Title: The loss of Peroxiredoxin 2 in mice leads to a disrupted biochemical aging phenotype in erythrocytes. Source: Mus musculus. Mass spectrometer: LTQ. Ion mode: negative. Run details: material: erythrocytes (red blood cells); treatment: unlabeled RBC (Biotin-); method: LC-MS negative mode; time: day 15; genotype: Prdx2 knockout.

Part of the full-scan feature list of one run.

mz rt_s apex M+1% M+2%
168.2 328 8.2e3 - -
465.2 328 6.4e3 - -
901.9 328 3.4e3 - -
264.3 328 2.9e3 - -
682.0 328 2.5e3 - -
637.4 328 1.3e4 - -
692.3 328 1.2e4 26 -
859.5 328 1.2e4 - -
150.2 328 1.0e4 - -
152.2 328 8.9e3 - -
442.2 328 8.3e3 - -
689.4 328 7.4e3 - -
633.4 328 6.1e3 - -
437.4 328 5.7e3 - -
885.9 328 5.6e3 - -
733.5 328 4.3e3 - -
384.4 328 3.6e3 - -
379.3 329 1.2e4 - -
278.3 329 7.9e3 - -
668.2 329 7.8e3 - -
553.3 329 7.8e3 - -
292.2 329 7.3e3 - -
558.3 329 6.7e3 - -
587.5 329 5.7e3 - -
703.6 329 4.7e3 - -
310.4 329 4.0e3 - -
550.4 329 3.3e3 - -
597.8 329 1.2e4 - -
572.2 329 1.2e4 - -
819.3 329 1.1e4 - -
538.6 329 1.1e4 - -
376.2 329 1.0e4 - -
443.4 329 1.0e4 - -
122.2 329 8.4e3 - -
659.0 329 8.4e3 - -
371.1 329 8.1e3 - -
586.8 329 7.6e3 - -
853.5 329 7.4e3 - -
248.5 329 7.0e3 - -
761.4 329 7.0e3 - -
